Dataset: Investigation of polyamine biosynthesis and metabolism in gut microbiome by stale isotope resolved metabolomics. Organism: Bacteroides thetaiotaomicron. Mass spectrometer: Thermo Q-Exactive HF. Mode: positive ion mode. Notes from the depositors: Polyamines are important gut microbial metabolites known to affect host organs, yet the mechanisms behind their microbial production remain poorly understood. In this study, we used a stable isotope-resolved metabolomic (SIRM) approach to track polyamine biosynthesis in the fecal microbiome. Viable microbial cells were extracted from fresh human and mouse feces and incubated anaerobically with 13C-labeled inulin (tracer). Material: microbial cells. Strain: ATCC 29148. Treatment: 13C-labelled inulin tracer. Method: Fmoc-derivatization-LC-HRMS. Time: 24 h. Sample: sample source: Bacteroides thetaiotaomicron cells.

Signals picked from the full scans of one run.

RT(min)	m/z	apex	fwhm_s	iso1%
14.09	834.3511	2.4e6	16	-
14.09	411.3621	1.9e6	11	29
14.09	101.0795	1.3e6	7	-
14.09	829.3958	1.0e6	12	-
14.09	850.3250	9.7e5	15	-
14.11	123.0793	2.9e6	6	8
14.11	81.0453	1.7e6	9	-
14.12	110.0204	2.9e6	10	-
14.14	111.0205	3.7e6	5	-
14.14	126.1028	2.3e6	14	-
14.14	114.1029	9.3e5	3	-
14.15	83.0610	6.5e6	4	-
14.15	111.0920	2.9e6	7	-
14.15	122.0715	2.3e6	11	-
14.15	155.1292	9.2e5	6	-
14.16	332.2954	1.4e6	12	26
14.19	85.0402	1.3e6	3	-
14.19	113.0713	1.1e6	3	-
14.20	111.0920	3.1e6	2	-
14.20	87.0922	2.8e6	3	-
14.20	128.1184	1.5e6	3	-
14.20	114.1029	1.1e6	3	-
14.20	84.0562	8.1e5	9	-
14.22	111.0205	3.5e6	7	-
14.23	282.2217	2.1e6	11	21
14.23	423.3621	2.0e6	11	33
14.23	254.2115	1.1e6	10	17
14.23	469.3679	7.9e5	10	30
14.27	273.2577	9.7e5	11	24
14.28	111.0206	3.2e6	5	-
14.32	99.5127	1.7e6	37	-
14.33	424.2824	3.0e6	11	-
14.33	211.1694	1.6e6	10	-
14.33	175.1483	1.6e6	10	13
14.33	95.0860	1.4e6	7	-
14.33	270.2792	1.3e6	10	15
14.33	91.0548	9.0e5	12	-
14.34	111.0920	2.2e6	7	-
14.34	250.1779	1.2e6	11	15
14.34	174.1360	1.0e6	10	-
14.34	711.3217	9.6e5	11	-
14.34	431.3846	9.3e5	12	-
14.34	368.3161	9.2e5	10	-
14.35	409.3119	1.9e6	11	15
14.37	122.0715	2.0e6	4	-
14.38	163.1482	2.7e6	11	-
14.38	193.1588	1.9e6	11	16
14.38	181.1588	1.2e6	12	-
14.38	771.6455	1.2e6	8	-
14.38	170.1540	9.9e5	10	-
14.38	131.0857	8.4e5	11	-
14.38	149.1326	7.7e5	12	-
14.38	214.1802	7.6e5	10	13
14.38	425.2859	7.3e5	12	-
14.39	112.0183	1.9e6	8	-
14.39	114.0917	1.8e6	46	-
14.39	192.1510	7.2e5	10	20
14.39	227.1643	7.2e5	11	-
14.40	87.0923	2.2e6	11	-
14.40	429.3689	8.0e5	11	-
14.42	111.0920	2.4e6	4	-
14.42	122.0715	2.1e6	11	-
14.43	123.0793	4.4e6	9	-
14.43	81.0454	2.4e6	5	-
14.43	99.0558	1.7e6	7	-
14.43	85.0402	1.6e6	4	-
14.43	82.0532	1.4e6	9	-
14.55	254.2115	1.0e6	11	15
14.57	83.0610	6.9e6	4	6
14.57	97.0765	2.8e6	7	7
14.57	111.0920	2.5e6	10	-
14.57	98.0718	1.1e6	8	-
14.58	110.0204	2.6e6	25	-
14.58	256.2272	9.4e5	11	-
14.58	184.9857	8.3e5	50	-
14.60	99.5127	1.7e6	9	-
14.60	107.0608	7.0e5	4	-
14.61	111.0206	4.2e6	9	-
14.66	123.0793	5.2e6	8	-
14.69	113.0713	1.2e6	9	-
14.70	82.0532	1.6e6	9	-
14.73	81.0453	3.0e6	9	-
14.73	85.0402	1.5e6	9	-
14.73	81.0705	1.0e6	10	-
14.74	193.1588	5.7e6	9	12
14.74	163.1482	4.9e6	10	12
14.74	181.1587	4.5e6	11	14
14.74	211.1693	4.3e6	9	14
14.74	175.1482	4.2e6	10	13
14.74	221.1751	2.2e6	9	-
14.74	95.0860	2.1e6	12	10
14.74	245.1749	1.9e6	10	17
14.74	368.3887	1.7e6	25	28
14.74	109.1015	1.6e6	12	-
14.74	118.0654	1.5e6	9	-
14.74	227.1642	1.5e6	12	20
14.74	91.0548	1.3e6	12	-
14.74	131.0857	1.1e6	11	-
14.74	340.3210	1.0e6	8	-
14.74	149.1326	9.9e5	9	-
14.74	107.0859	9.1e5	10	-
14.74	350.3053	8.3e5	10	28
14.74	793.6274	8.1e5	7	49
14.74	147.1169	7.3e5	10	-
14.75	424.2823	6.9e6	9	24
14.75	250.1778	3.6e6	10	17
14.75	266.1727	2.2e6	8	-
14.75	362.3029	1.4e6	7	25
14.75	368.3160	9.6e5	10	27
14.75	170.1540	8.6e5	10	-
14.75	192.1510	7.7e5	7	-
14.75	214.1802	7.6e5	11	-
14.76	112.0873	2.4e6	33	-
14.76	431.3847	7.7e5	14	-
14.77	354.3355	9.5e5	25	-
14.78	533.2436	3.5e6	23	38
14.79	771.6454	3.4e6	9	44
14.79	98.5125	2.6e6	4	-
14.79	429.3687	1.1e6	13	25
14.79	549.2657	1.1e6	20	-
14.80	393.2197	4.3e6	21	24
14.80	455.3343	3.1e6	10	28
14.80	415.3418	3.0e6	10	26
14.80	396.2239	1.4e6	17	-
14.80	450.3789	9.7e5	10	23
14.80	491.2922	7.7e5	16	-
14.81	664.4568	9.4e5	24	-
14.81	178.1088	8.9e5	20	-
14.83	341.2687	2.3e6	14	22
14.85	81.0453	3.9e6	4	-
14.85	140.0819	2.6e6	4	6
14.85	113.0712	1.5e6	7	-
14.86	335.3138	4.1e6	18	12
14.86	97.0765	3.7e6	13	-
14.86	163.0979	2.9e6	13	-
14.86	111.0920	2.9e6	16	-
14.86	99.0557	2.4e6	5	-
14.86	85.0402	2.3e6	4	-
14.86	98.0717	1.7e6	13	-
14.86	138.1026	1.4e6	11	-
14.86	179.0924	1.1e6	7	-
14.86	109.0764	9.9e5	21	-
14.86	95.0609	8.6e5	13	-
14.86	150.1026	8.4e5	13	-
14.86	325.1910	8.1e5	20	26
14.86	317.2840	8.0e5	17	25
14.87	87.0922	2.8e6	7	-
14.87	128.1184	1.8e6	4	-
14.87	582.5819	8.0e5	18	-
14.87	301.2114	7.7e5	4	-
14.88	563.4647	9.9e5	20	-
14.88	115.0869	8.3e5	24	-
14.89	123.0793	5.4e6	6	-
14.89	82.0532	1.6e6	8	-
14.89	239.2370	1.5e6	10	-
14.91	653.4410	1.1e6	24	-
14.92	395.2203	5.8e6	21	-
14.92	397.2156	2.3e6	17	-
14.92	670.4676	1.8e6	13	38
14.92	404.3159	1.3e6	12	38
14.92	140.0682	1.2e6	24	-
14.96	341.3161	1.6e6	14	21
14.97	569.2411	4.9e6	45	39
14.97	523.4722	4.6e6	24	37
14.97	118.0865	4.1e6	34	-
14.97	299.2581	3.2e6	24	19
14.97	422.3030	2.5e6	14	27
14.97	663.4535	1.8e6	24	-
14.97	585.2150	1.3e6	48	37
14.97	555.2255	1.3e6	36	45
14.97	190.1088	1.0e6	21	-
14.97	128.0820	8.7e5	30	-
14.98	110.0203	1.9e6	10	-
15.04	394.3468	7.2e5	36	31
15.06	114.0916	1.5e6	24	-
15.09	403.3417	1.1e6	12	-
15.09	85.0402	1.1e6	6	-
15.12	98.5125	3.9e6	21	-
15.16	112.0872	3.6e6	5	-
15.16	111.0920	3.5e6	15	-
15.16	140.1182	8.1e5	10	-
15.17	110.0716	5.2e6	33	-
15.17	97.0765	3.8e6	8	-
15.17	123.0793	3.0e6	4	-
15.17	122.0715	2.9e6	14	-
15.17	81.0453	2.5e6	4	-
15.17	99.0557	1.8e6	4	-
15.17	136.0870	1.7e6	12	-
15.17	113.0712	1.3e6	5	-
15.17	98.0717	1.3e6	13	-
15.20	283.2632	1.0e6	12	-
15.21	98.5124	4.2e6	3	-
15.21	380.2092	1.1e6	15	22
15.22	111.0205	6.5e6	20	-
15.22	110.0203	3.1e6	9	-
15.24	98.5125	3.9e6	5	-
15.24	423.3369	1.4e6	12	-
15.24	378.2089	8.4e5	12	-
15.29	523.3243	2.7e6	12	28
15.29	518.3689	2.2e6	12	29
15.31	87.0922	2.5e6	11	4
15.34	111.0205	6.8e6	7	-
15.34	122.0715	3.1e6	16	-
15.34	109.0764	1.0e6	6	-
15.38	98.5125	4.1e6	10	-
15.40	111.0920	3.3e6	8	-
15.40	92.0374	9.6e5	10	-
15.40	109.0764	8.8e5	6	-
15.46	113.9640	1.3e6	31	-
15.47	123.0793	5.2e6	2	-
15.47	85.0402	1.7e6	12	-
15.47	82.0532	1.6e6	6	-
15.48	359.3156	4.3e6	11	24
15.48	341.3051	3.7e6	11	20
15.49	112.0182	3.1e6	32	-
15.50	99.5127	3.2e6	37	-
15.50	122.0715	2.6e6	4	-
15.53	81.0453	2.1e6	5	-
15.53	284.2798	8.7e5	13	-
15.54	92.0374	1.1e6	62	-
15.55	97.0765	5.8e6	8	6
15.55	111.0920	5.7e6	6	7
15.55	112.0872	4.9e6	5	-
15.55	126.1028	4.6e6	7	-
15.55	87.0922	3.8e6	6	-
15.55	153.1135	2.8e6	6	9
15.55	128.1184	2.3e6	7	5
15.55	136.0870	2.2e6	7	-
15.55	149.0823	1.9e6	7	-
15.55	138.1026	1.9e6	7	8
15.55	165.1136	1.8e6	7	-
15.55	155.1292	1.6e6	4	-
15.55	109.0764	1.6e6	6	-
15.55	95.0609	1.3e6	8	-
15.55	140.1183	1.3e6	4	-
15.55	192.1244	1.2e6	3	-
15.55	167.1292	1.1e6	7	-
15.55	137.0822	1.1e6	7	-
15.55	114.1029	1.0e6	6	-
15.55	161.0823	9.1e5	5	-
15.55	152.1183	8.9e5	3	-
15.55	204.1245	8.3e5	2	-
15.55	113.1076	7.8e5	6	-
15.55	179.1292	7.5e5	3	-
15.55	138.0663	7.5e5	6	-
15.55	194.1401	7.2e5	8	-
15.55	202.1088	7.1e5	3	-
15.56	110.0716	5.8e6	18	-
15.56	98.0718	1.5e6	22	-
15.56	177.1135	8.3e5	7	-
15.57	567.5823	1.6e6	11	42
15.58	325.3212	1.4e6	11	30
15.59	123.0793	5.1e6	7	-
15.59	99.0557	2.4e6	8	-
15.59	82.0532	1.9e6	7	-
15.59	113.0713	1.5e6	4	-
15.59	207.0176	1.4e6	72	-
15.61	98.5125	6.3e6	12	-
15.61	100.5104	1.4e6	32	-
15.61	108.5179	1.2e6	34	-
15.64	110.0203	4.3e6	13	-
15.64	182.9852	1.3e6	44	-
15.67	81.0453	1.9e6	3	-
15.67	140.1182	7.1e5	6	-
15.68	123.0793	4.1e6	14	8
15.68	82.0532	1.1e6	19	-
15.69	399.3105	1.2e6	11	22
15.69	421.2924	8.6e5	11	27
15.72	98.5125	5.5e6	11	-
15.72	81.0453	2.0e6	4	-
15.72	111.5222	9.2e5	18	-
15.75	139.9879	5.8e6	36	-
15.76	97.0765	4.4e6	7	-
15.76	112.0183	4.0e6	33	-
15.76	130.1592	3.9e6	134	-
15.76	111.0920	3.7e6	12	-
15.76	126.1028	3.4e6	7	-
15.76	122.0715	2.9e6	5	-
15.76	87.0922	2.6e6	5	-
15.76	99.0921	1.1e6	11	-
15.76	111.5222	8.3e5	35	-
15.76	90.5075	7.6e5	29	-
15.76	140.1183	7.6e5	5	-
15.80	293.2838	1.7e6	13	28
15.80	114.0916	1.6e6	26	9
15.80	457.2865	9.4e5	11	35
15.80	98.0605	8.1e5	61	-
15.81	99.0557	1.7e6	5	-
15.81	85.0402	1.5e6	7	-
15.81	619.6136	1.4e6	11	-
15.82	112.0872	3.7e6	8	-
15.82	122.0715	2.6e6	3	-
15.87	155.1292	1.3e6	5	-
15.87	140.1183	8.8e5	6	-
15.88	110.0716	6.6e6	6	-
15.88	111.0920	4.2e6	6	-
15.88	122.0715	4.0e6	2	-
15.88	126.1028	3.8e6	5	6
15.88	101.0714	3.3e6	17	-
15.88	87.0922	3.0e6	3	-
15.88	140.0819	2.3e6	4	-
15.88	103.0870	1.8e6	2	-
15.88	149.0823	1.6e6	6	-
15.88	113.0712	1.5e6	16	-
15.88	192.1244	1.3e6	6	-
15.88	137.0822	1.1e6	3	-
15.88	178.1088	9.1e5	3	-
15.88	150.1027	8.9e5	6	-
15.88	161.0822	8.6e5	2	-
15.88	142.0976	8.6e5	3	-
15.88	114.1029	8.5e5	6	-
15.88	128.0820	8.3e5	19	-
15.88	341.3164	7.7e5	2	-
15.88	282.2791	7.6e5	2	-
15.88	217.1197	7.6e5	2	-
15.90	98.5125	4.8e6	22	-
15.90	110.0204	3.8e6	13	-
15.90	85.0768	2.8e6	4	-
15.90	120.0257	8.3e5	32	-
15.97	269.6611	7.4e5	15	-
15.98	139.9879	6.0e6	34	6
15.98	387.2755	3.2e6	15	45
15.98	249.1478	2.4e6	21	27
15.98	175.0156	2.2e6	11	7
15.98	256.2635	1.5e6	12	17
15.98	114.0917	1.5e6	20	-
15.98	388.2727	1.2e6	15	56
15.98	188.0005	1.1e6	22	-
15.98	386.7769	9.7e5	13	-
15.98	250.1454	9.5e5	21	32
15.98	685.4357	7.8e5	20	48
15.99	523.4723	2.4e6	21	39
15.99	559.3607	8.0e5	8	31
16.00	267.2683	2.7e6	18	18
16.00	565.4298	1.2e6	12	65
16.00	248.1476	1.1e6	20	30
16.00	566.9315	1.1e6	13	86
16.03	97.0765	5.6e6	8	-
16.03	112.0873	4.7e6	8	6
16.03	111.0920	4.5e6	8	-
16.03	122.0715	4.4e6	6	-
16.03	87.0922	3.5e6	6	-
16.03	163.0979	3.3e6	20	-
16.03	151.0979	3.0e6	7	7
16.03	153.1135	2.9e6	7	-
16.03	136.0870	2.2e6	21	7
16.03	98.0717	2.0e6	18	-
16.03	165.1136	1.7e6	7	-
16.03	109.0764	1.5e6	27	-
16.03	95.0609	1.4e6	8	-
16.03	99.0921	1.3e6	7	-
16.03	179.0926	1.1e6	13	-
16.03	176.0932	8.2e5	7	-
16.03	167.0928	7.9e5	8	-
16.03	177.1136	7.7e5	7	-
16.03	87.0559	7.2e5	8	-
16.03	165.0772	7.1e5	9	-
16.03	175.0980	7.1e5	6	-
16.04	123.0794	5.5e6	7	7
16.04	81.0454	3.0e6	7	5
16.04	140.0819	2.4e6	11	-
16.04	85.0402	2.3e6	4	-
16.04	82.0532	1.6e6	7	-
16.04	167.1292	1.1e6	8	-
16.05	360.3190	4.4e6	15	-
16.05	342.3085	3.0e6	14	-
16.05	563.4647	2.2e6	18	34
16.05	386.2753	1.9e6	14	-
16.06	381.2976	6.9e6	4	23
16.06	397.2716	8.6e5	2	-
16.07	99.0558	2.4e6	11	-
16.08	566.4302	1.7e6	12	-
16.09	108.5179	1.2e6	13	-
16.11	101.0350	8.6e5	13	-
16.11	597.6009	7.2e5	23	-
16.12	126.1027	3.2e6	17	-
16.12	111.0920	3.2e6	21	-
16.12	110.0204	2.6e6	4	-
16.12	122.0715	2.6e6	27	-
16.14	399.3106	1.0e6	13	-
16.14	421.2924	7.3e5	14	-
16.15	340.3574	9.5e5	25	-
16.18	596.5976	1.6e6	26	-
16.19	123.0793	7.0e6	3	-
16.19	82.0531	2.3e6	3	-
16.19	125.0905	1.0e6	17	-
16.22	98.5124	4.8e6	2	-
16.22	99.5127	3.6e6	41	-
16.23	108.5178	1.2e6	21	-
16.24	110.0203	2.8e6	9	-
16.24	114.0916	1.4e6	16	-
16.25	130.1592	3.3e6	31	-
16.26	98.5124	3.9e6	7	-
16.26	562.3501	7.6e5	11	34
16.27	110.0716	4.7e6	21	-
16.30	101.0716	1.9e6	2	-
16.32	256.2634	2.0e6	15	22
16.33	519.3275	1.4e6	14	-
16.34	319.2995	4.4e6	14	-
16.34	497.3454	1.1e6	14	-
